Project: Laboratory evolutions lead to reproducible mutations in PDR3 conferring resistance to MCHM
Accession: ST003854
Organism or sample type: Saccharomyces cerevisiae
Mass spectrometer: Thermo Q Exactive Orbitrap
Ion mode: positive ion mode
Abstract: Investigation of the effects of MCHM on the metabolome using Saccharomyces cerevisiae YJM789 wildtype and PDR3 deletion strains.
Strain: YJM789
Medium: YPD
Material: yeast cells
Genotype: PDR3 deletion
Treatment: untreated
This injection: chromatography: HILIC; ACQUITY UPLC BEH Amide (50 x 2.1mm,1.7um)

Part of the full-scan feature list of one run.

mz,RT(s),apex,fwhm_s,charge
261.131,13,2.5e6,5,1
144.048,15,2.6e6,4,-
124.040,16,3.5e7,5,1
155.082,17,1.8e7,3,1
83.061,18,4.4e7,9,-
220.118,18,9.1e6,8,1
130.050,19,4.3e7,5,1
105.043,19,9.4e6,7,-
171.077,19,4.9e6,6,1
550.629,19,3.0e6,3,1
129.066,21,2.7e6,4,-
123.056,21,4.2e7,3,1
61.041,22,3.0e7,3,-
159.077,22,3.4e6,7,1
61.040,24,3.0e7,3,-
102.128,24,1.6e7,16,-
61.041,26,2.2e7,8,-
193.170,26,9.1e6,4,1
179.155,26,6.0e6,3,1
165.139,27,4.9e6,4,1
64.017,28,1.4e7,5,-
212.103,29,2.9e6,4,1
130.159,29,2.5e6,5,1
151.123,30,1.2e7,4,1
171.186,30,8.3e6,3,1
64.017,30,1.8e7,4,-
105.043,30,1.0e7,11,-
243.150,31,5.1e6,4,1
163.123,31,3.1e6,4,1
102.128,32,2.2e7,2,-
151.087,33,2.4e6,4,1
137.108,34,3.1e7,5,1
61.041,34,2.2e7,3,-
74.097,34,1.2e7,8,-
105.043,34,1.1e7,5,-
149.108,34,4.8e6,5,1
61.040,35,2.1e7,6,-
86.097,35,2.4e6,5,1
123.092,36,2.3e7,5,1
135.092,36,9.7e6,5,1
64.017,38,2.0e7,6,-
232.155,38,7.4e6,4,1
105.043,38,1.1e7,3,-
118.123,39,4.9e6,6,1
109.077,39,4.0e6,4,1
94.066,39,3.2e6,4,1
316.212,39,2.8e6,6,1
218.139,41,2.5e7,5,1
61.041,41,2.2e7,9,-
102.128,42,1.4e7,14,-
209.129,42,2.4e6,5,1
83.061,43,3.1e7,4,-
95.061,43,4.3e6,4,1
159.028,44,2.3e6,5,1
137.046,45,4.6e7,5,1
88.113,45,9.0e6,6,1
204.123,46,5.2e8,6,1
83.061,46,3.0e7,4,-
64.017,46,2.4e7,10,-
122.097,46,1.1e7,3,-
85.029,46,3.0e6,4,1
104.108,46,7.3e7,2,1
74.097,46,1.4e7,11,-
226.105,46,5.3e6,6,1
407.239,46,5.3e6,4,1
58.066,46,2.3e6,5,1
104.108,48,8.5e7,3,1
64.017,48,2.5e7,5,-
160.076,48,2.6e6,4,1
122.097,49,9.0e7,4,1
74.097,49,2.3e7,3,-
105.070,49,1.3e7,4,1
160.133,49,9.7e6,4,1
148.043,49,4.8e6,6,1
146.097,49,3.6e6,4,1
64.017,50,2.8e7,4,-
105.043,50,1.4e7,12,-
146.118,51,8.3e7,6,1
61.041,51,2.6e7,6,-
99.092,51,4.7e6,3,1
83.061,52,3.7e7,6,-
64.017,53,2.9e7,2,-
144.102,53,2.5e6,12,1
169.076,54,4.3e6,4,1
153.041,54,4.1e6,2,-
64.017,55,2.6e7,2,-
61.041,55,2.3e7,3,-
183.113,55,4.8e6,4,1
153.041,56,1.1e7,4,1
64.017,57,2.6e7,6,-
102.128,57,1.3e7,10,-
110.061,57,3.1e6,3,1
128.082,58,3.8e6,7,1
61.040,60,3.1e7,3,-
140.068,61,5.4e6,2,-
118.087,62,4.2e8,2,1
137.046,62,3.0e7,5,1
119.090,62,2.4e7,3,1
269.088,62,1.9e7,4,1
291.070,62,4.2e6,5,1
